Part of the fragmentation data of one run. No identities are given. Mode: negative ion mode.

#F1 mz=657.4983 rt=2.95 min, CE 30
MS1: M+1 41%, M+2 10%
m/z (Th): 657.499 140.011
rel. int.: 100 1

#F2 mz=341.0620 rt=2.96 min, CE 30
m/z (Th): 143.037 115.040 83.015 97.030
rel. int.: 100 52 29 14

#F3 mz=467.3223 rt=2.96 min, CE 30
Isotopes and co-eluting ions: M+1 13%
m/z (Th): 464.312 467.322 196.037 403.255 406.273 267.277 267.264 199.041 198.041 142.017 248.973 199.964 197.050 195.976 424.276 152.997 268.272
rel. int.: 100 71 11 9 6 6 5 5 4 2 2 1 1 1 1 1 1

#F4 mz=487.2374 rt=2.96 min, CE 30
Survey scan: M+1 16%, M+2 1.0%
m/z (Th): 487.232 383.192 169.094 193.980 443.205 339.201 118.046 246.989 140.972 59.012 197.095 322.182
rel. int.: 100 59 59 59 51 33 20 19 14 14 13 11

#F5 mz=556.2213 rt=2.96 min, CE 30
m/z (Th): 520.246 281.245 506.327 504.388 464.324 197.958 287.209 180.064 279.235 279.223 331.253
rel. int.: 100 28 26 7 5 3 2 2 2 1 1

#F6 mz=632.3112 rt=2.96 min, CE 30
m/z (Th): 546.344 327.232 501.283 596.330 218.104
rel. int.: 100 9 4 2 2

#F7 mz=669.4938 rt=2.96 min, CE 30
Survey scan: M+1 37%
m/z (Th): 669.499 546.347 501.290
rel. int.: 100 3 1

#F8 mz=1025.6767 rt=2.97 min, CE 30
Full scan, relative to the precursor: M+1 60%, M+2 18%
m/z (Th): 464.312 1025.677 971.551 989.516 463.299
rel. int.: 100 37 3 2 1

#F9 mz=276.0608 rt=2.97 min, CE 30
m/z (Th): 257.930
rel. int.: 100

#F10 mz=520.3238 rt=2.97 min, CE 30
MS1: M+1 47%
m/z (Th): 462.293 301.218 462.361 257.227 196.039 303.979 236.115 520.325 468.341 197.973 218.101 193.976 462.315 144.969 257.237 195.970 142.971
rel. int.: 100 49 18 9 8 7 6 6 6 6 4 4 3 3 2 2 2

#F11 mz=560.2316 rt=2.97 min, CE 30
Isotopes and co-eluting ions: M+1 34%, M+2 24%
m/z (Th): 524.256 508.345 522.256 283.263 510.342 474.345 199.954 284.270 419.259 285.263 524.217 197.958 140.917
rel. int.: 100 61 57 30 6 4 4 3 2 2 1 1 1

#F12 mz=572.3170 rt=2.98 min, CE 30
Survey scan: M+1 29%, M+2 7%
m/z (Th): 301.218 520.330 536.219 522.326 520.310 257.227 303.228 522.357 218.102 302.210 475.266 218.114 524.266 508.321 475.285 302.236 236.113 259.234 522.265 522.393 120.015 463.001 297.276 301.279 154.898 269.971 536.259 511.156
rel. int.: 100 26 19 12 9 8 8 7 6 6 3 3 3 2 2 2 2 2 2 2 2 1 1 1 1 1 1 1

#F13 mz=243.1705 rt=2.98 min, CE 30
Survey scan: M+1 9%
m/z (Th): 130.087
rel. int.: 100

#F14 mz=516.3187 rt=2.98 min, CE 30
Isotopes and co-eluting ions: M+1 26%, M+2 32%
m/z (Th): 466.332 464.313 193.982 466.521 248.977 355.980 466.390 142.970 246.982
rel. int.: 100 20 1 1 1 1 1 1 1

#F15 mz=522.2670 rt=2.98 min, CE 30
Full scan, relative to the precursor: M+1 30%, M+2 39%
m/z (Th): 464.316 462.297 197.963 466.326 196.039 461.263 325.309 283.275 144.975 78.957 138.920 253.212 252.971
rel. int.: 100 9 8 6 5 4 3 3 3 2 1 1 1

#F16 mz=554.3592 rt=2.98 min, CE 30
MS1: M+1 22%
m/z (Th): 502.374 283.262 279.235 480.302 504.316 255.233 457.309 480.324 218.104 504.292 504.383 518.213 524.234 464.329 248.972 329.252 279.217 279.260 504.397 355.984 236.115
rel. int.: 100 87 43 42 42 37 33 31 23 21 17 15 12 11 8 7 6 6 6 2 2

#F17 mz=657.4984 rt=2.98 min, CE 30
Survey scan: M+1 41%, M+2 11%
m/z (Th): 657.502 140.013
rel. int.: 100 1

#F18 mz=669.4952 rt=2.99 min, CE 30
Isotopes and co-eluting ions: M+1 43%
m/z (Th): 669.501 657.500 667.372 655.403 140.011
rel. int.: 100 87 2 1 1

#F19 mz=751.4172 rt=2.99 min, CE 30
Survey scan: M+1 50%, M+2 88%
m/z (Th): 715.449 751.420 713.438 669.490 197.961 669.523
rel. int.: 100 30 2 1 1 1

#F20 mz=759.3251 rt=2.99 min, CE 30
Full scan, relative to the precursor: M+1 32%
m/z (Th): 759.333 715.445 751.403
rel. int.: 100 21 13

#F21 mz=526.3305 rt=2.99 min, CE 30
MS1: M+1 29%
m/z (Th): 474.340 255.232 218.100 476.348 429.282 256.233 329.244 236.117 257.239 285.254 464.298 464.321 329.264
rel. int.: 100 89 17 14 10 9 9 5 5 3 3 3 2

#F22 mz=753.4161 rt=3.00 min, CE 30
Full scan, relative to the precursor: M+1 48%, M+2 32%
m/z (Th): 717.445 753.421 715.448 536.364 751.039 715.502 311.288
rel. int.: 100 43 40 5 1 1 1

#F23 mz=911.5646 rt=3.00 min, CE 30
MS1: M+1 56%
m/z (Th): 911.569 908.659 753.411
rel. int.: 100 1 1

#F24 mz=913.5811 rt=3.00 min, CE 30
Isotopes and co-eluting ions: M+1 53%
m/z (Th): 913.584 910.672 911.558
rel. int.: 100 1 1

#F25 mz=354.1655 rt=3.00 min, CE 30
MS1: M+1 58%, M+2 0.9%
m/z (Th): 130.087 182.090 171.076 180.105 128.071 179.127 171.086 156.102 310.220 167.093
rel. int.: 100 75 73 43 36 21 21 20 14 10

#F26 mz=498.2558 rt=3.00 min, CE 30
m/z (Th): 462.303 301.984 401.243 303.962 301.211 462.196 460.826 142.973 195.973 356.975 196.036 250.972 140.975 248.973 438.276 301.197
rel. int.: 100 38 32 28 24 23 23 21 14 12 12 10 10 10 9 4

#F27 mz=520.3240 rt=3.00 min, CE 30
m/z (Th): 462.298 462.281 520.323 301.211 218.102 195.981 251.200 257.235 250.970 197.961 282.262 468.340 87.970 72.991 196.033
rel. int.: 100 86 54 38 34 27 14 10 10 9 7 7 6 6 3

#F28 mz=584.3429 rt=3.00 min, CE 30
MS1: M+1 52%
m/z (Th): 534.351 309.275 548.273 524.260 464.308 508.352 277.211 548.244 534.394 509.343
rel. int.: 100 25 20 19 10 9 7 5 5 5

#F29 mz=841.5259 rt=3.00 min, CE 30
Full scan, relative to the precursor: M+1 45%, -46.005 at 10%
m/z (Th): 841.533 556.004
rel. int.: 100 1

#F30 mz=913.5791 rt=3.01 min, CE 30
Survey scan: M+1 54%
m/z (Th): 913.587
rel. int.: 100

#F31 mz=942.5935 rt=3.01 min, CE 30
m/z (Th): 913.597 913.522 835.079 837.370 870.695
rel. int.: 100 3 3 2 2

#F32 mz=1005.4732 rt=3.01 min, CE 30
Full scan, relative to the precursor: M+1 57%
m/z (Th): 969.513 1005.484 1005.461 967.520 942.582 464.330
rel. int.: 100 53 41 24 12 8

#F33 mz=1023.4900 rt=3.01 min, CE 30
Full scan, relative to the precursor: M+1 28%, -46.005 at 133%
m/z (Th): 1023.486 971.468 987.494 985.513 971.541 987.688 987.558
rel. int.: 100 27 15 9 9 6 3

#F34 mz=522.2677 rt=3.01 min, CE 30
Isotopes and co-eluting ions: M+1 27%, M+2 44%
m/z (Th): 464.314 522.260 403.263 267.272 462.295 196.039 253.218 197.954 140.012 462.842
rel. int.: 100 10 4 3 3 3 2 1 1 1

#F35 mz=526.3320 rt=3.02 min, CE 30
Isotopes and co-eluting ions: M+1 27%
m/z (Th): 474.342 255.231 218.102 476.353 236.109 329.243 429.270 257.236 220.106 219.104 196.040 329.258 72.994 85.033 429.288
rel. int.: 100 83 13 10 6 5 3 2 2 2 2 2 1 1 1

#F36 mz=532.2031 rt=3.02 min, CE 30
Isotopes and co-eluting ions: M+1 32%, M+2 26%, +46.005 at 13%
m/z (Th): 496.226 255.232 494.231 480.307 482.316 199.956 496.297 257.244 140.915 256.235 197.954 480.387 253.971 224.074 242.087 138.920
rel. int.: 100 72 71 61 5 3 3 2 2 2 2 1 1 1 1 1

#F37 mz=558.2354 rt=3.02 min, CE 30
m/z (Th): 508.341 522.257 283.264 520.242 197.957 224.067 506.322
rel. int.: 100 66 43 4 2 2 1

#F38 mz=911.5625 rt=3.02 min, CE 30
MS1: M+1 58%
m/z (Th): 911.569 908.669
rel. int.: 100 1

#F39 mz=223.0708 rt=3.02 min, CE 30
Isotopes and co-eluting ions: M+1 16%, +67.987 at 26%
m/z (Th): 149.039 149.033 78.031 45.037
rel. int.: 100 62 45 14

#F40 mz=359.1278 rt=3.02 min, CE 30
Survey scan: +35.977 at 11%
m/z (Th): 156.065 155.027 217.002 59.014 130.086 233.130
rel. int.: 100 100 79 66 43 33

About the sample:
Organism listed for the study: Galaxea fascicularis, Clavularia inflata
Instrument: ABI Sciex 6600 TripleTOF
Treatment: control (27 °C)
Material: whole coral holobiont
Method: HILIC, negative mode
Time: 72 h
This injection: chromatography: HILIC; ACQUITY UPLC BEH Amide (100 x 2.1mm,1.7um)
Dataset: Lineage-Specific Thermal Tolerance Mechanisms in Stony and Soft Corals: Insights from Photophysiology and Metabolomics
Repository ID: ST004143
